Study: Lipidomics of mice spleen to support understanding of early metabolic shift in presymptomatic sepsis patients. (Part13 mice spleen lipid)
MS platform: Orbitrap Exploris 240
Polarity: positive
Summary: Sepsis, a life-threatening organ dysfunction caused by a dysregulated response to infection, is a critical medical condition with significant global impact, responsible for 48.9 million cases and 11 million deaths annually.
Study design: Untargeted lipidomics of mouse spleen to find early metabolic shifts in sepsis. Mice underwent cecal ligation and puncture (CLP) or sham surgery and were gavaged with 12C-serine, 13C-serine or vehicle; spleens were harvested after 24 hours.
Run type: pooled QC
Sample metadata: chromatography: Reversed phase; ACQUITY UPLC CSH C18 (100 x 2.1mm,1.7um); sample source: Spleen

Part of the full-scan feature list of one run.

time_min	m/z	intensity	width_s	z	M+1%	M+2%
3.64	362.298	2.5e6	5	2	51	-
3.65	688.162	3.9e6	5	1	61	50
3.66	312.326	9.6e5	4	1	20	-
3.66	598.111	5.2e5	6	1	58	40
3.66	614.179	4.7e5	4	1	53	45
3.67	716.193	9.2e5	5	1	59	45
3.68	745.153	8.6e5	4	-	-	-
3.68	582.208	6.9e5	3	1	53	40
3.69	459.302	6.9e6	3	1	32	-
3.69	476.329	6.8e6	3	1	32	-
3.69	504.360	5.8e6	3	1	32	-
3.69	518.376	2.0e6	3	1	35	-
3.69	481.284	9.5e5	3	-	-	-
3.70	763.181	2.0e6	5	-	-	-
3.70	764.180	1.7e6	5	-	-	-
3.72	747.261	4.8e6	8	-	-	-
3.73	227.022	4.3e6	5	-	-	-
3.74	743.240	4.9e6	6	-	-	-
3.74	248.059	4.8e6	3	-	-	-
3.74	268.978	4.7e6	6	-	-	-
3.74	225.060	4.4e6	6	-	-	-
3.74	728.229	2.6e6	5	-	-	-
3.76	224.063	5.8e6	5	-	-	-
3.76	281.051	5.3e6	4	-	-	-
3.77	651.146	5.3e6	4	-	-	-
3.77	735.242	3.8e6	8	-	-	-
3.77	653.145	3.6e6	6	-	-	-
3.78	374.099	2.6e6	3	-	-	-
3.80	762.179	3.2e6	5	1	65	67
3.81	656.226	5.0e6	6	1	62	51
3.82	633.151	3.9e6	3	1	64	-
3.82	650.126	1.5e6	3	-	-	-
3.83	555.176	1.6e6	33	-	-	-
3.84	572.422	3.0e6	5	1	41	-
3.84	554.176	2.6e6	34	-	-	-
3.84	853.230	1.5e6	3	-	-	-
3.85	716.229	4.2e6	12	-	-	-
3.85	718.228	1.9e6	6	-	-	-
3.85	499.334	1.3e6	5	-	-	-
3.85	702.088	7.9e5	4	-	-	-
3.85	537.149	7.3e5	18	-	-	-
3.86	354.409	1.7e6	5	1	24	-
3.86	612.164	1.5e6	7	-	-	-
3.86	613.165	1.1e6	5	-	-	-
3.89	669.155	2.1e6	3	-	-	-
3.89	671.153	1.5e6	3	-	-	-
3.89	709.145	1.4e6	3	1	72	45
3.89	841.158	5.1e5	3	-	-	-
3.90	670.155	1.6e6	3	-	-	-
3.90	492.193	7.7e5	3	1	47	-
3.90	840.158	5.3e5	3	-	-	-
3.91	556.174	1.0e6	33	1	38	-
3.94	340.394	2.9e6	5	1	27	-
3.94	338.342	2.4e6	5	1	24	-
3.94	860.544	1.2e6	5	1	50	-
3.94	582.171	8.0e5	5	1	45	-
3.94	675.677	4.8e5	3	-	-	-
3.96	744.224	3.9e6	4	1	74	52
3.96	716.193	3.6e6	4	1	64	47
3.96	653.124	9.0e5	5	1	57	47
3.96	709.091	5.6e5	5	1	54	37
3.96	670.178	4.8e5	5	-	-	-
3.99	595.135	5.9e5	3	-	-	-
4.02	612.164	1.4e6	6	1	63	-
4.03	594.158	2.2e6	5	1	61	24
4.03	780.190	1.4e6	3	1	60	60
4.03	836.253	1.3e6	4	1	85	75
4.03	808.222	1.3e6	4	1	78	52
4.03	878.210	8.0e5	4	-	-	-
4.03	419.316	7.8e5	17	1	37	-
4.03	879.210	7.4e5	4	1	61	41
4.03	928.229	5.1e5	7	1	79	87
4.03	731.212	4.8e5	10	-	-	-
4.04	709.148	5.6e6	5	1	60	45
4.04	746.238	5.4e6	4	1	65	52
4.04	850.178	2.2e6	5	-	-	-
4.04	851.179	1.9e6	5	1	86	48
4.04	586.438	1.8e6	4	1	49	10
4.04	764.181	1.3e6	8	-	-	-
4.04	513.349	1.1e6	3	1	32	-
4.04	597.115	8.5e5	3	1	49	33
4.04	864.194	7.7e5	4	1	68	67
4.04	776.232	7.3e5	18	-	-	-
4.04	840.159	6.5e5	5	1	76	59
4.04	868.189	6.4e5	3	1	70	63
4.04	552.160	5.3e5	5	1	41	-
4.04	579.105	5.2e5	8	-	-	-
4.04	711.201	5.0e5	4	-	-	-
4.05	725.120	2.5e6	5	1	73	57
4.05	805.120	1.1e6	4	1	67	75
4.05	896.220	6.6e5	3	1	67	56
4.07	836.543	1.5e6	9	1	63	18
4.08	538.181	6.3e6	5	1	44	29
4.08	599.151	1.6e6	9	-	-	-
4.08	600.146	1.2e6	8	-	-	-
4.08	447.099	6.7e5	6	1	39	-
4.08	650.125	5.5e5	4	-	-	-
4.08	398.399	5.2e5	3	1	35	-
4.09	880.261	9.9e5	4	1	66	60
4.10	664.286	1.0e6	5	-	-	-
